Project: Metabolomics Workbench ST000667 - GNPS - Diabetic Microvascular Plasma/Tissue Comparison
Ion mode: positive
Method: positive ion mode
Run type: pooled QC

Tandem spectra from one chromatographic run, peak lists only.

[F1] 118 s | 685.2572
M/Z;Relative
116.9686;8
134.9798;5
195.0356;100
685.2593;84

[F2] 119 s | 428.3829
M/Z;Relative
59.0630;47
69.0703;2
151.1482;3
309.2812;41
411.2618;3
411.3605;11
428.3886;100

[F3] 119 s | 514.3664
M/Z;Relative
104.1068;4
184.0740;7
187.0751;5
195.0358;5
457.1420;6
457.1621;10
458.1579;100
514.3656;89

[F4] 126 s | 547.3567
M/Z;Relative
59.0628;100
195.0359;5
547.3591;71

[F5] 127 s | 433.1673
M/Z;Relative
57.0722;5
147.0204;10
147.1160;11
159.0789;4
215.1426;12
223.0518;20
244.9975;13
271.2056;12
279.1137;13
321.0289;47
335.1766;19
377.0905;100

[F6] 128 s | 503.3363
M/Z;Relative
227.0488;1
229.0009;1
313.1178;3
369.1804;1
442.2057;2
442.2234;1
447.2092;2
460.2104;2
460.2321;1
468.1622;1
485.0164;1
486.2854;1
503.3342;100

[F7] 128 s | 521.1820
M/Z;Relative
59.0626;83
113.0028;5
195.0366;5
213.0516;8
259.0077;15
284.1116;3
314.1200;4
448.1935;7
465.1812;15
465.2070;8
503.2448;4
504.2594;11
504.2743;3
521.1841;100

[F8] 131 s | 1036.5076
M/Z;Relative
119.0860;4
397.2001;6
531.2736;100
548.2980;39
1036.5095;29

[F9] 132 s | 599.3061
M/Z;Relative
69.0473;18
119.0866;23
133.0632;4
219.1695;5
237.1635;4
263.1312;7
307.1143;6
397.2003;14
411.1766;5
503.2619;7
531.2683;78
538.1772;4
539.1622;3
539.2241;7
541.3184;3
599.3047;100

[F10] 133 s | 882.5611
M/Z;Relative
195.1219;33
377.3260;69
393.0949;4
394.3514;100
531.2715;5
532.2804;9
533.2792;8
882.5653;13

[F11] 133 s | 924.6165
M/Z;Relative
195.1223;31
377.3258;66
394.3530;100
531.2751;6
924.6157;9

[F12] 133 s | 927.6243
M/Z;Relative
239.1509;6
378.3315;4
394.3555;6
395.3571;9
422.3566;7
438.3770;20
439.3782;21
446.2983;6
464.3144;100
532.2788;4
927.6221;63

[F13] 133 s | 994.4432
M/Z;Relative
377.0920;23
433.1531;30
446.3087;4
464.3145;27
489.2138;100
506.2413;33
580.3786;7
865.3082;7
921.3703;8
977.4144;7
994.4481;37

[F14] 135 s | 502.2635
M/Z;Relative
161.9645;3
357.8885;8
390.9855;4
441.1793;4
441.2106;46
441.9745;9
441.9943;15
459.2097;11
459.2343;10
461.2188;8
485.3383;13
502.2641;100

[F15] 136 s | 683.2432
M/Z;Relative
116.9730;5
153.0914;15
195.0364;100
324.9106;24
333.2984;7
350.3207;7
427.0135;80
445.0232;16
489.3681;8
623.2115;9
683.2383;71

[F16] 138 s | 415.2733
M/Z;Relative
295.1938;100
313.2043;48
355.2164;24
373.2260;7

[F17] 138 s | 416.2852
M/Z;Relative
119.0861;6
295.1939;29
296.1975;100
297.1895;5
299.1626;5
313.2037;16
314.2082;52
315.1642;5
332.2198;5
343.1267;6
343.1397;10
355.2115;5
356.2250;14
374.2301;10
399.1959;27
399.2513;22
416.2853;10

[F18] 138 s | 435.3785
M/Z;Relative
57.0717;2
59.0629;30
80.9508;3
117.0127;5
118.9180;2
136.9324;5
165.0302;5
183.0396;12
195.0325;3
229.0013;13
256.9695;4
279.2146;3
295.1963;13
313.1977;6
314.9923;8
323.1006;10
377.1942;13
379.1033;11
379.1322;4
400.3210;4
411.1898;13
435.3827;100

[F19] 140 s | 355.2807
M/Z;Relative
295.1942;24
313.2048;12
355.2808;100

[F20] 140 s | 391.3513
M/Z;Relative
59.0623;99
116.9674;8
149.0233;39
167.0320;6
195.0393;6
196.0379;11
197.0365;13
217.0141;8
279.1649;4
281.0995;4
331.1511;16
356.0655;6
373.0660;18
391.3491;100

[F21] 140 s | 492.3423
M/Z;Relative
161.0960;8
163.0158;2
195.0356;2
225.0437;2
251.0437;10
281.0446;2
281.0573;4
297.0882;6
299.0650;4
307.1066;20
315.1011;4
363.1677;26
399.0616;2
419.2334;21
432.1365;2
433.2551;5
433.2771;3
475.2950;38
492.3423;100

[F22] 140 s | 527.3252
M/Z;Relative
104.1063;8
116.9697;16
184.0722;16
185.0808;12
186.0766;7
195.0351;100
327.2001;5
333.2426;6
457.1505;9
508.3583;7
509.3669;7
512.3094;5
527.3193;13

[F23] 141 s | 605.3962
M/Z;Relative
217.0168;26
411.0472;32
488.2586;3
532.2971;2
547.3422;1
547.3668;2
605.3997;100

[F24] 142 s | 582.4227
M/Z;Relative
184.0726;12
506.3588;5
524.3694;100
582.4243;11

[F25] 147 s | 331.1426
M/Z;Relative
91.0562;15
119.0845;8
147.0796;5
149.0234;12
150.0240;9
198.9484;4
205.1055;10
209.1400;5
219.1119;8
220.1225;92
221.0923;7
222.1365;8
223.1441;14
225.0700;4
235.1459;75
236.1180;18
250.2540;6
251.1440;22
281.1070;10
313.1502;12
331.1469;100

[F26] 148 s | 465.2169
M/Z;Relative
119.0839;7
131.0842;5
195.0334;5
197.0707;8
220.1227;40
223.1455;16
225.0655;7
235.1485;100
236.1581;8
237.1640;20
281.1094;6
299.1179;5
313.1307;9
331.1469;79
361.1957;6
361.2162;4
465.2208;14

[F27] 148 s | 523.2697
M/Z;Relative
59.0628;18
195.0386;1
235.1454;3
237.1722;1
331.1536;2
403.2098;13
421.2220;1
459.2126;1
463.2421;1
481.2383;1
488.1301;1
506.2347;1
523.2717;100

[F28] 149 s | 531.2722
M/Z;Relative
119.0852;46
133.0646;11
243.1013;3
263.1281;6
279.1229;2
307.1155;3
397.1978;7
411.1831;11
531.2733;100

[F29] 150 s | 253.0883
M/Z;Relative
59.0630;31
116.9681;69
134.9772;6
195.0363;100
253.0907;9

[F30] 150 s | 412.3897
M/Z;Relative
59.0621;30
217.0186;12
218.0210;16
376.3177;100
412.3870;31

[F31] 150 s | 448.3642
M/Z;Relative
59.0626;50
195.0329;27
196.0390;31
217.0057;4
253.0939;10
254.0986;12
372.0611;3
390.0727;6
406.2521;4
413.3029;10
448.3708;100

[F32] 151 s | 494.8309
M/Z;Relative
59.0627;100
133.0872;41
311.2873;32
400.3992;36
436.3907;56

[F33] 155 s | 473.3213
M/Z;Relative
59.0637;5
59.0685;1
116.9662;1
195.0368;6
279.0837;1
279.1012;4
281.0477;2
293.2389;3
311.2363;1
439.1253;1
473.3224;100

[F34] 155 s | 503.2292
M/Z;Relative
147.0201;9
281.0582;21
321.0273;41
377.0885;100
433.1606;37
447.1617;16
487.5356;6

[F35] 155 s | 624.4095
M/Z;Relative
59.0625;52
283.2617;10
439.3575;16
564.1636;5
564.3118;42
589.2562;5
624.4133;100

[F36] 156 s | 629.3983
M/Z;Relative
116.9689;7
159.0114;4
195.0346;100
219.1794;10
545.3481;23
593.3417;10
629.3904;88

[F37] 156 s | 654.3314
M/Z;Relative
337.0234;5
393.0860;6
525.1783;16
581.2396;39
637.3020;100
654.3290;13

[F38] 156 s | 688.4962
M/Z;Relative
89.0624;3
133.0902;3
171.1038;3
177.0994;3
195.0364;5
219.1681;8
221.1554;2
227.1257;50
237.0973;7
239.1468;13
252.0577;6
397.2215;46
415.2324;35
435.3634;11
452.3979;32
483.3626;46
487.0153;5
503.3014;5
584.1131;4
626.3158;6
628.4297;9
653.4374;25
653.4660;45
653.5026;6
659.2764;36
671.4433;6
671.4843;23
688.5059;100

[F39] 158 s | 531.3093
M/Z;Relative
119.0856;100
133.0644;20
235.1474;5
263.1277;16
307.1164;8
397.2014;17
411.1796;14

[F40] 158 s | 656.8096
M/Z;Relative
526.1797;5
527.1863;10
581.2420;8
582.2444;11
583.2469;43
637.3041;19
639.3102;100
656.8080;4

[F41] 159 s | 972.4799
M/Z;Relative
581.2421;16
637.3044;100
654.3312;26
972.4819;17

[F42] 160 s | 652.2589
M/Z;Relative
579.2507;4
635.2855;100
644.3312;9

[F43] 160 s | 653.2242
M/Z;Relative
525.1797;19
581.2339;32
581.2582;5
635.2978;7
636.2850;59
636.3087;12
637.2952;100
638.3072;9

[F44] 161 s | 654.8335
M/Z;Relative
337.0240;11
393.0861;11
469.1170;7
525.1791;31
581.2400;90
582.2454;5
637.3016;100
638.3109;15

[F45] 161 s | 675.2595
M/Z;Relative
337.0246;2
393.0883;2
469.1159;1
469.1353;1
525.1829;9
526.1765;1
581.2410;14
582.2415;2
637.3026;12
638.3250;2
654.2936;1
654.3304;2
675.2571;100

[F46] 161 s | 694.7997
M/Z;Relative
59.0619;14
189.1793;5
525.1669;32
564.2708;7
579.5372;10
581.2155;7
581.2424;60
637.3063;96
637.3367;6
656.2812;50
665.2722;35
677.3986;25
685.8090;10
686.2894;37
694.8050;100

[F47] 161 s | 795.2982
M/Z;Relative
581.2430;8
637.3019;49
654.3267;14
735.2690;100
753.2795;25
795.2960;6

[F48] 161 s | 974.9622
M/Z;Relative
581.2398;19
582.2426;7
583.2435;4
637.3027;100
638.3059;22
639.3105;19
640.3096;9
654.3298;16
655.3262;6
659.2842;72
974.9560;49

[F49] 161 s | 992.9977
M/Z;Relative
581.2445;16
637.3038;100
654.3338;17
659.2859;12
695.3564;74
992.9933;8

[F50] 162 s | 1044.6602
M/Z;Relative
195.1220;26
391.3408;61
408.3682;100
581.2297;4
637.3029;26
654.3296;12
974.4246;6
974.9172;18
974.9411;10
975.9507;5
1014.4359;7
1044.6508;14

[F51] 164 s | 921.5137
M/Z;Relative
161.0950;14
175.1479;7
193.1588;5
267.2102;7
285.2205;100
532.2778;9
533.2800;5
534.2678;4
582.2420;5
637.3016;11
638.3088;13
639.3077;14
640.3043;6
659.2973;6
817.3102;6
861.2803;5
904.3781;26
921.5142;25
